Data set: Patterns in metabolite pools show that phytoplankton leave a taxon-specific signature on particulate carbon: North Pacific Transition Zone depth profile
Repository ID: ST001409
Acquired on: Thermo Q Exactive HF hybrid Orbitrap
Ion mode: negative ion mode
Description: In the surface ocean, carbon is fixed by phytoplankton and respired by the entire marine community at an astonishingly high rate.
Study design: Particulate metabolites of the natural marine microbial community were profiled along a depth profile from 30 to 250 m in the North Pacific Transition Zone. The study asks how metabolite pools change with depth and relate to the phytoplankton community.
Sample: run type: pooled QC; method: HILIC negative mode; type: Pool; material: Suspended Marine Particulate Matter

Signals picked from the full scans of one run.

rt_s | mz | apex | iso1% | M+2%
5 | 88.003 | 3.5e5 | - | -
5 | 114.019 | 2.6e5 | - | -
5 | 165.019 | 1.6e5 | - | -
5 | 84.019 | 1.5e5 | - | -
5 | 129.018 | 1.4e5 | - | -
6 | 134.035 | 4.1e5 | - | -
6 | 86.024 | 4.1e5 | - | -
6 | 157.051 | 3.8e5 | - | -
6 | 100.003 | 3.6e5 | - | -
6 | 163.062 | 3.4e5 | - | -
6 | 95.024 | 3.3e5 | - | -
6 | 100.985 | 3.2e5 | - | -
6 | 124.051 | 2.7e5 | - | -
6 | 74.024 | 2.7e5 | - | -
6 | 99.019 | 2.7e5 | - | -
6 | 150.067 | 2.7e5 | - | -
6 | 137.035 | 2.6e5 | - | -
6 | 111.019 | 2.5e5 | - | -
6 | 96.008 | 2.4e5 | - | -
6 | 110.024 | 2.1e5 | - | -
6 | 113.035 | 2.0e5 | - | -
6 | 125.035 | 1.9e5 | - | -
6 | 94.029 | 1.8e5 | - | -
6 | 171.067 | 1.7e5 | - | -
6 | 115.003 | 1.7e5 | - | -
6 | 100.039 | 1.5e5 | - | -
6 | 187.061 | 1.3e5 | - | -
6 | 122.024 | 1.3e5 | - | -
6 | 173.046 | 1.3e5 | - | -
6 | 123.019 | 1.2e5 | - | -
6 | 112.039 | 1.2e5 | - | -
6 | 128.034 | 1.1e5 | - | -
6 | 87.019 | 1.1e5 | - | -
7 | 60.976 | 2.1e5 | - | -
9 | 61.037 | 1.6e5 | - | -
11 | 250.037 | 1.2e5 | - | -
11 | 102.055 | 1.2e5 | - | -
13 | 61.009 | 2.4e5 | - | -
13 | 428.837 | 1.7e5 | - | -
13 | 212.835 | 1.1e5 | - | -
